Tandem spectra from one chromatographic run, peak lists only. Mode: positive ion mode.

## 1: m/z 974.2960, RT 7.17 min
- > 50 %: 353.264
- 15–50 %: 354.272 644.011
- 4–15 %: 135.004 226.950 353.186 373.203 374.216 572.252 643.830 777.523

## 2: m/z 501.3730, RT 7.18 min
- > 50 %: 501.369
- 4–15 %: 158.968 201.162 208.068 209.043 215.083 339.262 345.137

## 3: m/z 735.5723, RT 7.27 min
- > 50 %: 184.074 379.279
- 15–50 %: 264.259 380.285
- 4–15 %: 129.018 138.059 144.072 184.045 185.077 186.080 204.089 209.069 252.269 274.112 282.278 293.100 319.078 380.244

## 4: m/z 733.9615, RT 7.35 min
- > 50 %: 184.075
- 4–15 %: 135.007 185.080 186.075 204.090 216.920 264.272 270.976 274.089 380.290 464.286 644.005
- ≤ 4 %: 242.949 292.099 356.995 389.985

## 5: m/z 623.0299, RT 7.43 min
- > 50 %: 540.004 623.032
- 15–50 %: 393.969 413.976 415.974 455.986 475.993 477.990 541.009 558.012
- 4–15 %: 287.945 289.938 331.954 349.957 351.962 353.960 457.985 478.981

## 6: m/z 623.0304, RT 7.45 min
- > 50 %: 540.005 623.029
- 15–50 %: 393.963 413.975 455.991 475.988 477.990 541.012 558.014
- 4–15 %: 287.947 289.945 331.950 333.951 351.960 373.962 415.971 478.987 540.968

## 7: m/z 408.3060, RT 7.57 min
- > 50 %: 184.077
- 15–50 %: 264.265 265.256
- 4–15 %: 125.001 178.130 206.146 250.133 250.168 276.848

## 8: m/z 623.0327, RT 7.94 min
- > 50 %: 477.988 540.000 623.031
- 15–50 %: 331.951 351.966 393.971 413.976 415.954 455.987 475.988 539.912 558.018
- 4–15 %: 269.931 289.946 373.961 457.982 541.000 557.947

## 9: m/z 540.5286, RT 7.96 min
- > 50 %: 200.951 256.255 311.293
- 15–50 %: 226.955 256.229 257.267 283.245 283.269 284.290 285.305 312.306 336.922
- 4–15 %: 155.005 201.952 202.962 270.983 353.192 373.187

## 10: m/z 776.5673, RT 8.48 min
- > 50 %: 146.983 184.072 597.487 721.484
- 15–50 %: 575.502 598.480
- 4–15 %: 158.970 164.994 185.079 216.922 226.952 336.925 441.246 441.299 575.414 577.482 578.518 722.493

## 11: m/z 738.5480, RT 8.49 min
- > 50 %: 738.551
- 15–50 %: 184.073
- 4–15 %: 158.960 185.081 186.074 209.067 216.928 226.955 270.977 378.908 484.320 576.503 601.505
- ≤ 4 %: 186.056 261.098 352.911 488.856 558.487

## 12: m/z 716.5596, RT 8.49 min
- > 50 %: 184.077 264.267
- 15–50 %: 174.955 252.271 265.267 310.921 378.907 518.490
- 4–15 %: 200.954 226.951 242.940 272.247 282.278 283.285 310.845 381.288 506.496 519.524

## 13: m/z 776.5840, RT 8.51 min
- > 50 %: 146.983 184.070 597.485 721.476
- 15–50 %: 200.962 441.297 575.491
- 4–15 %: 184.036 200.070 226.957 336.933 434.856 437.173 441.231 442.294 577.513 598.477 722.465

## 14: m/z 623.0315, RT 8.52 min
- > 50 %: 477.993 540.007 623.033
- 15–50 %: 289.951 331.953 393.969 415.979 455.991 476.001 493.999 541.005 558.015
- 4–15 %: 200.957 351.965 373.959 416.937 457.983 477.934

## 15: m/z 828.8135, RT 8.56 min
- > 50 %: 184.073
- 15–50 %: 146.978 216.925 226.951
- 4–15 %: 185.073 218.918 286.954 294.924 336.927 352.914 362.929 380.951 428.850 488.887 649.524 721.507 764.589 780.449

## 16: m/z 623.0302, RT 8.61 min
- > 50 %: 540.010 623.029
- 15–50 %: 331.955 476.000 477.996 558.015
- 4–15 %: 125.993 216.924 226.954 274.937 373.947 373.970 393.958 413.975 415.963 455.985 539.918 541.002

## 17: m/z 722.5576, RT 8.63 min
- > 50 %: 722.554
- 15–50 %: 184.075
- 4–15 %: 200.955 216.922 226.954 310.927
- ≤ 4 %: 125.009 149.023 158.965 174.952 184.034 200.861 200.924 244.975 380.931 446.905 584.462 685.417

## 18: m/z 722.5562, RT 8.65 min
- > 50 %: 722.555
- 4–15 %: 174.955 184.074 200.954 244.983
- ≤ 4 %: 151.156 161.026 226.967 310.931 311.795 311.846 314.987 378.797 478.677 561.516 714.953

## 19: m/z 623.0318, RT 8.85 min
- > 50 %: 539.999
- 15–50 %: 158.965 216.923 226.952 393.961 455.984 477.988 558.010 623.029
- 4–15 %: 184.884 200.950 287.948 289.950 292.923 331.953 351.960 352.938 475.994

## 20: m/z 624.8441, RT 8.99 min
- > 50 %: 622.027
- 15–50 %: 623.037
- 4–15 %: 158.966 200.951 216.925 226.952 311.295 393.965 455.994 475.995 477.986 540.007 540.994 558.009
- ≤ 4 %: 218.913 289.941 331.939 621.899

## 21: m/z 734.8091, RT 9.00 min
- > 50 %: 184.074
- 4–15 %: 158.965 185.078 200.956 226.950
- ≤ 4 %: 135.005 186.079 216.927 326.895 362.923 476.279 732.561

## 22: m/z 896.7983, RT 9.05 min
- > 50 %: 226.954
- 15–50 %: 158.962 200.940 352.905
- 4–15 %: 146.985 216.885 216.912 216.939 218.924 326.904 352.873 362.926 420.882 422.884 488.879 498.904 556.862 721.472

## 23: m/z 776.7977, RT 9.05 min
- > 50 %: 146.984
- 15–50 %: 200.953 226.952 336.918 575.500 597.485 721.474
- 4–15 %: 164.997 184.073 216.923 234.904 239.231 326.898 362.929 441.191 576.516 598.499 722.445

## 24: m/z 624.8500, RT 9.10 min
- > 50 %: 622.030
- 15–50 %: 216.925 226.954 539.990
- 4–15 %: 158.965 200.957 218.920 413.972 455.976 475.995 477.987 558.026 621.907 622.977 623.033
- ≤ 4 %: 331.948 393.972 559.006

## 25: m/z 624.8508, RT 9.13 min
- > 50 %: 622.033
- 15–50 %: 226.955 623.030
- 4–15 %: 158.965 200.956 216.921 393.965 413.969 455.984 475.992 477.989 540.000 541.015 558.005 623.347
- ≤ 4 %: 289.950 331.956 336.921

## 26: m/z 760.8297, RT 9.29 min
- > 50 %: 184.074
- 15–50 %: 226.952
- 4–15 %: 158.968 185.075 200.951 216.927 218.922 352.897
- ≤ 4 %: 184.018 216.893 354.893

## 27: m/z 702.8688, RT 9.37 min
- > 50 %: 226.953
- 15–50 %: 158.968
- 4–15 %: 158.937 184.074 226.886 227.955 362.913
- ≤ 4 %: 159.972 200.957 216.923 243.941 320.877 328.902 354.808 365.030 430.905 433.000 569.391

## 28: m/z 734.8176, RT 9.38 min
- > 50 %: 184.074 226.953
- 15–50 %: 158.964 200.956
- 4–15 %: 135.003 185.074 216.922 259.932 260.944 268.945 270.975 294.940 328.867 336.912 338.920 362.906 398.188 476.828

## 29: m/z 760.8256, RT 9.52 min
- > 50 %: 184.074
- 15–50 %: 216.923 226.952
- 4–15 %: 158.968 185.075 200.958 218.921 352.898
- ≤ 4 %: 125.003 135.004 218.891 294.947 336.928 352.858 420.881

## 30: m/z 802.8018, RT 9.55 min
- > 50 %: 226.954
- 15–50 %: 184.076 200.951 362.927
- 4–15 %: 135.005 146.978 158.962 190.928 216.920 218.920 270.977 294.941 326.891 336.938 394.887 430.908 619.470 623.507

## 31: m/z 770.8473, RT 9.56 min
- > 50 %: 226.951
- 15–50 %: 158.966
- 4–15 %: 200.953 216.925 362.914 430.914
- ≤ 4 %: 135.017 227.959 243.920 244.976 282.274 294.931 296.971 326.892 336.912 437.186 454.209 768.159

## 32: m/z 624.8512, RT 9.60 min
- > 50 %: 622.031
- 15–50 %: 158.964 216.922 226.951 539.994 623.038
- 4–15 %: 200.951 218.922 393.983 413.973 475.992 477.986 541.002 557.997 558.029
- ≤ 4 %: 174.950 286.049 352.956

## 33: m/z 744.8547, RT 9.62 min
- > 50 %: 200.954
- 15–50 %: 226.952 336.927
- 4–15 %: 104.112 140.074 158.965 244.983 248.890 268.958 270.977 337.935 404.924
- ≤ 4 %: 135.008 202.957 216.924 306.841 336.882 407.025

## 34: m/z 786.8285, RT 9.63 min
- > 50 %: 184.073
- 15–50 %: 158.965 200.956 226.952
- 4–15 %: 132.989 176.067 206.887 218.920 242.939 244.984 270.970 310.924 312.040 336.922 378.914 394.880 443.143 447.245

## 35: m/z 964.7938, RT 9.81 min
- > 50 %: 226.950
- 15–50 %: 216.923 352.897 362.923 420.879 422.871 430.918
- 4–15 %: 158.954 200.956 270.979 284.915 294.929 354.895 394.883 420.799 421.004 423.891 488.860

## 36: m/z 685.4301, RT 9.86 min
- > 50 %: 685.430
- ≤ 4 %: 216.923 226.951

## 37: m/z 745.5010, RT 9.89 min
- > 50 %: 200.952
- 15–50 %: 216.925 226.951 270.983 336.927
- 4–15 %: 134.996 158.967 175.039 200.904 218.921 269.986 271.964 337.940 362.916 404.906 685.400 686.331 686.402

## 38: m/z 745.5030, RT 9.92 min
- > 50 %: 200.954
- 15–50 %: 135.003 226.947 270.972 336.930
- 4–15 %: 158.967 216.889 216.918 268.940 282.969 338.960 362.938 372.902 404.860 404.905 472.896 540.853 561.049

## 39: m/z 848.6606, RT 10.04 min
- > 50 %: 848.663
- 15–50 %: 200.953 226.951
- 4–15 %: 146.981 158.965 172.040 216.922 242.929 284.895 312.009 336.919 352.890 362.925 368.820 412.836 598.478 721.465 780.559

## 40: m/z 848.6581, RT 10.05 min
- > 50 %: 848.659
- 15–50 %: 216.922 226.950
- 4–15 %: 135.005 146.977 158.963 200.958 218.919 244.966 268.957 270.977 304.946 336.922 362.928 410.857 597.487 780.545 781.559

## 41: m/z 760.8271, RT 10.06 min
- > 50 %: 184.076 226.951
- 15–50 %: 216.924 352.896
- 4–15 %: 135.005 158.963 185.078 200.950 218.894 218.919 270.980 294.938 354.867 362.936 420.859 488.840 758.554
- ≤ 4 %: 474.956

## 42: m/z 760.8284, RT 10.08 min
- > 50 %: 184.074 226.953
- 15–50 %: 216.927 218.924
- 4–15 %: 158.962 185.075 200.931 227.946 294.935 352.887 353.904 362.928 420.878
- ≤ 4 %: 200.957 270.980 289.902 336.907 430.899

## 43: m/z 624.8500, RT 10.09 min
- > 50 %: 216.925 226.952 622.031
- 15–50 %: 158.964 200.952 218.921 311.296 540.021 623.047
- 4–15 %: 218.887 226.901 270.968 413.968 477.992 539.903 539.974 558.030 622.947

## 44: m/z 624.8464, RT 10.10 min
- > 50 %: 216.924 226.953 622.031
- 15–50 %: 158.963 218.921 311.292 539.994 623.029
- 4–15 %: 200.949 226.909 227.958 247.935 333.943 340.340 455.950 477.997 558.006 621.891

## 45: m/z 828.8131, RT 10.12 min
- > 50 %: 226.951
- 15–50 %: 158.962 216.922 264.268 352.898
- 4–15 %: 135.002 200.951 218.922 227.931 227.963 270.976 294.932 354.900 362.930 420.879 422.877 488.870 511.244

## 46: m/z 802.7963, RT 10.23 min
- > 50 %: 226.953
- 15–50 %: 158.963 184.073 200.953 264.263
- 4–15 %: 216.927 218.927 256.949 270.978 282.274 294.891 294.927 299.095 362.927 430.909 601.518 623.495 667.541

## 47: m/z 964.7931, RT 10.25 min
- > 50 %: 226.955
- 15–50 %: 158.966 200.947 216.926 218.915 294.932 352.897 362.926 420.891 430.915 556.851
- 4–15 %: 226.898 226.915 270.973 336.924 422.885 488.860 498.897

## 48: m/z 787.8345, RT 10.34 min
- > 50 %: 226.951
- 15–50 %: 158.968 184.073 200.953 270.979 362.912
- 4–15 %: 140.979 175.029 176.066 216.923 226.898 243.947 244.982 294.931 312.050 420.820 430.911 514.882

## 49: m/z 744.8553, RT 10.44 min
- > 50 %: 200.953
- 15–50 %: 135.004 226.951 270.978 336.937 404.912
- 4–15 %: 158.925 158.967 184.061 216.915 252.868 269.963 294.861 352.903 405.931 539.013 606.494 617.506

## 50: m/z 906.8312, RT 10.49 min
- > 50 %: 226.951
- 15–50 %: 362.931 430.909 836.656
- 4–15 %: 158.962 227.955 294.930 294.942 498.898 566.870 837.649 838.662
- ≤ 4 %: 159.967 216.923 352.894 431.926 634.864 859.639

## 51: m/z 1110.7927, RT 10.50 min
- > 50 %: 226.952 362.926 430.914
- 15–50 %: 498.904 566.883 634.871 836.666
- 4–15 %: 158.963 226.901 294.941 336.922 362.874 420.877 634.820 702.849 702.888 770.840 837.605

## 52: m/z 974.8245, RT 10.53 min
- > 50 %: 226.951 362.927
- 15–50 %: 430.913
- 4–15 %: 158.971 200.955 216.920 270.956 294.944 363.932 430.857 431.919 498.896 566.893 634.882 836.665 837.588 837.665
- ≤ 4 %: 243.943

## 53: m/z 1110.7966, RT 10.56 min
- > 50 %: 226.952 430.917
- 15–50 %: 294.941 362.935 498.895 566.897 702.864
- 4–15 %: 158.969 270.980 352.895 362.897 431.927 472.895 634.880 770.843 836.598 836.665 837.680

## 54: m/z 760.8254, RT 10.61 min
- > 50 %: 184.073 226.951
- 15–50 %: 158.967 200.948 216.922 218.923
- 4–15 %: 270.970 284.910 294.937 352.870 352.900 354.895 362.933 378.895 420.890 422.930 488.883 758.570

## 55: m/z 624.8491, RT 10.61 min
- > 50 %: 216.924 226.950 622.030
- 15–50 %: 158.967 200.952 218.918 540.016 621.938 623.033
- 4–15 %: 162.051 247.911 294.947 351.948 455.988 457.974 477.936 540.977 557.983

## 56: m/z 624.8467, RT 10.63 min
- > 50 %: 226.953 622.027
- 15–50 %: 158.965 216.921 540.010 623.022
- 4–15 %: 200.946 270.984 311.274 331.959 340.358 351.958 475.994 477.981 539.956 540.992 558.022 621.895

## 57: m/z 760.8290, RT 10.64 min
- > 50 %: 184.074 226.952
- 15–50 %: 158.969 216.924 218.923
- 4–15 %: 134.989 184.029 185.080 200.955 218.898 270.981 284.903 294.934 350.948 352.874 352.901 354.895 420.882

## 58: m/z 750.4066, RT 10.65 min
- > 50 %: 709.382 711.385
- 15–50 %: 226.952 710.386
- 4–15 %: 135.007 216.926 712.385 713.391
- ≤ 4 %: 158.963 270.972 352.903 693.313 694.358 709.197 711.201 711.244 712.284 750.399

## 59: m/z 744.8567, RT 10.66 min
- > 50 %: 200.956
- 15–50 %: 135.006 226.952 270.976 336.927
- 4–15 %: 149.050 158.969 176.064 200.902 201.958 216.919 294.947 336.867 404.871 404.922 404.962 430.914 709.387

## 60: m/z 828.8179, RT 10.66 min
- > 50 %: 226.952
- 15–50 %: 158.967 216.922
- 4–15 %: 200.936 200.955 218.924 226.903 243.949 294.933 352.891 352.905 354.903 362.909 404.914 420.851 420.884 430.913
- ≤ 4 %: 107.966

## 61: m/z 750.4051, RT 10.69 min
- > 50 %: 709.384
- 15–50 %: 710.390 711.379 712.387
- 4–15 %: 135.005 216.923 226.952 270.977 711.246
- ≤ 4 %: 158.966 200.955 243.940 352.903 693.338 694.352 709.109 709.216 710.252

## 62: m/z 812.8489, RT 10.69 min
- > 50 %: 200.956
- 15–50 %: 158.967 184.076 226.952 270.978 336.922 430.916
- 4–15 %: 216.922 264.270 265.957 269.997 362.923 404.912 406.949 447.878 472.898 474.889 498.896

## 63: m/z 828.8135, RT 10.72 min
- > 50 %: 226.951
- 15–50 %: 158.966 216.921 352.895
- 4–15 %: 200.956 218.918 226.891 227.950 243.943 270.965 284.915 294.940 336.928 353.894 354.895 362.926 420.890 422.838

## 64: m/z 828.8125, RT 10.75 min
- > 50 %: 226.954
- 15–50 %: 158.969 200.953 216.921 352.904 362.927
- 4–15 %: 218.920 227.960 270.972 284.906 294.938 310.934 336.925 354.902 404.934 420.883 430.908 488.866

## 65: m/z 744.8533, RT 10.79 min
- > 50 %: 200.955
- 15–50 %: 135.008 226.955 270.975 336.928
- 4–15 %: 134.989 158.967 201.947 270.916 270.949 362.921 379.882 400.988 404.873 404.917 430.917 474.800 544.246

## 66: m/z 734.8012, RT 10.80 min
- > 50 %: 226.953
- 15–50 %: 158.964 200.953
- 4–15 %: 184.080 260.952 270.976 294.934 312.017 362.925 430.901 461.887
- ≤ 4 %: 135.015 188.041 190.930 227.961 260.923 308.956 518.855

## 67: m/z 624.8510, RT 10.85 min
- > 50 %: 622.029
- 15–50 %: 158.966 200.956 216.923 226.956 623.038
- 4–15 %: 218.924 270.972 353.955 413.923 477.979 540.012 542.001 558.025
- ≤ 4 %: 393.950 457.965 472.904 621.881

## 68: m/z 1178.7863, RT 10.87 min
- > 50 %: 226.954 362.928 430.912
- 15–50 %: 294.929 498.901 566.884 634.871 702.865
- 4–15 %: 200.960 270.981 431.913 494.876 498.853 501.987 702.807 770.847 771.855 838.827

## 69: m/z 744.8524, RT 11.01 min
- > 50 %: 200.953
- 15–50 %: 135.005 226.953 270.975 336.924
- 4–15 %: 132.992 158.964 176.067 188.043 203.051 270.006 336.836 342.953 379.919 430.851 472.895 494.246 544.265

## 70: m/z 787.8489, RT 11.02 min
- > 50 %: 226.950
- 15–50 %: 184.074 243.944
- 4–15 %: 107.968 135.007 158.965 174.950 175.033 200.956 244.979 294.932 310.934 311.925 313.232 336.922 379.918 447.862 448.938

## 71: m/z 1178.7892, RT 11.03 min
- > 50 %: 226.953 362.921 430.914 498.894
- 15–50 %: 158.962 498.819 566.896 634.868 702.862 770.847
- 4–15 %: 200.954 270.984 294.932 404.917 447.910 566.813 635.880 838.847

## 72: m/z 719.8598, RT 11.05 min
- > 50 %: 226.952
- 15–50 %: 158.969 176.065 200.955 243.942
- 4–15 %: 107.968 135.004 175.946 226.917 243.069 294.928 312.045 336.920 362.927 379.920 380.957 384.053 447.902

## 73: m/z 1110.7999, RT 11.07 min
- > 50 %: 226.952 430.914 498.892
- 15–50 %: 158.969 362.933 431.918 566.889
- 4–15 %: 200.953 226.893 270.975 294.890 294.934 295.937 430.842 634.890 651.848 702.847 770.843

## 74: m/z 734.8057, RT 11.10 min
- > 50 %: 158.964 226.951
- 15–50 %: 430.918
- 4–15 %: 176.067 184.071 200.952 256.909 260.937 270.949 270.979 294.929 294.952 327.219 352.889 362.880 362.927 392.880 420.885

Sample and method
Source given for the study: animalia
Acquired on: maXis
Preparation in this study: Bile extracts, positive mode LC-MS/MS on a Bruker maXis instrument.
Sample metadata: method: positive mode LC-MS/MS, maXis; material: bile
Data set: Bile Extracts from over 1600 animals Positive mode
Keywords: Bile Acids, Animals, Bile Salts
